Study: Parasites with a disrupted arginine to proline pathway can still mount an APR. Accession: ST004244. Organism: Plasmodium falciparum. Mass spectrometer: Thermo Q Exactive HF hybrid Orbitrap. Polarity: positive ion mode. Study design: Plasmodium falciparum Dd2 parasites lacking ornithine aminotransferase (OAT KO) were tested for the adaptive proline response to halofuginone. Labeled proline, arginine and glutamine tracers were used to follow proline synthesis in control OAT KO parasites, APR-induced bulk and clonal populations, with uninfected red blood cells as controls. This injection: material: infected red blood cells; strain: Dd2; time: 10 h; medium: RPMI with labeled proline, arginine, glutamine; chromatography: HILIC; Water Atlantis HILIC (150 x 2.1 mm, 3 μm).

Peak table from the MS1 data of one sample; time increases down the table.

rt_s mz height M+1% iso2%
438 74.096 1.8e6 - -
438 176.066 1.5e6 7 -
438 751.570 1.1e6 49 -
438 728.575 4.7e5 - -
438 196.170 3.0e6 - -
439 133.105 3.5e6 3 -
439 158.027 1.1e6 - -
439 78.173 9.9e5 - -
439 739.571 5.8e5 45 10
439 198.185 3.6e6 - -
439 717.589 3.0e6 42 10
439 196.169 2.8e6 - -
439 124.087 6.9e5 - -
439 130.159 3.9e5 - -
439 100.075 2.7e6 - -
439 260.124 1.2e6 14 -
440 74.096 1.3e6 - -
440 163.133 4.9e5 - -
440 216.085 1.1e6 - -
440 231.116 7.6e5 - -
441 196.170 2.8e6 - -
441 78.174 3.0e6 - -
441 100.075 2.5e6 - -
441 125.000 5.1e5 - -
441 175.894 7.4e5 13 -
441 176.142 4.3e5 - -
441 78.173 3.5e6 - -
441 78.285 1.6e6 - -
441 175.891 1.0e6 - -
441 677.558 4.0e5 - -
442 78.285 1.5e6 - -
442 158.027 1.8e6 - -
442 141.000 7.4e5 - -
443 78.174 1.8e6 - -
443 78.286 8.3e5 - -
444 723.540 1.7e6 55 -
444 726.057 8.1e5 - -
444 226.951 7.7e5 - -
444 104.107 4.3e5 - -
444 86.096 3.2e6 - -
444 196.170 2.7e6 15 -
444 158.027 1.2e6 - -
444 74.096 1.2e6 - -
445 158.964 3.4e6 - -
445 104.107 1.5e6 6 -
445 100.076 2.7e6 - -
445 194.118 4.8e5 14 -
445 188.070 4.2e5 - -
445 232.115 1.4e6 9 -
445 176.066 5.5e5 - -
446 779.527 4.4e5 49 -
446 711.540 2.1e6 38 8
446 228.955 1.8e6 - -
446 793.542 1.3e6 45 12
446 269.125 2.5e6 18 -
446 765.511 1.2e6 47 -
447 712.041 4.9e5 - -
447 228.955 3.3e6 - -
448 704.866 6.2e5 - -
448 432.917 1.7e6 - -
448 132.003 6.8e5 - -
449 236.071 3.7e6 11 5
449 567.891 2.6e6 - -
449 669.370 6.0e5 20 -
449 78.094 5.3e5 - -
449 296.942 5.3e5 - -
449 85.648 4.2e5 - -
449 70.540 6.0e5 - -
449 218.151 4.1e5 - -
450 668.869 2.1e6 13 -
450 703.363 9.1e5 - -
450 364.930 1.4e6 - -
450 500.905 1.2e6 - -
450 771.350 1.1e6 - -
450 737.358 1.1e6 - -
450 568.892 9.6e5 - -
450 107.727 6.0e5 - -
450 90.730 5.5e5 - -
450 295.941 1.4e6 - -
450 107.728 4.3e5 - -
451 226.956 2.2e6 - -
451 215.093 8.3e5 - -
451 362.914 4.8e5 - -
451 226.960 1.3e6 - -
451 185.115 6.2e5 - -
451 158.968 5.5e5 - -
452 226.945 2.1e6 - -
452 227.014 4.0e5 - -
452 226.946 2.4e6 - -
452 236.164 9.7e5 20 -
452 158.961 5.2e5 - -
453 100.075 2.1e6 - -
453 102.128 7.7e5 9 -
453 146.092 4.6e5 - -
454 280.190 5.6e5 21 -
454 266.174 5.0e5 27 -
454 226.946 1.0e6 - -
454 124.087 6.0e5 - -
455 118.086 1.2e6 - -
455 100.075 2.3e6 - -
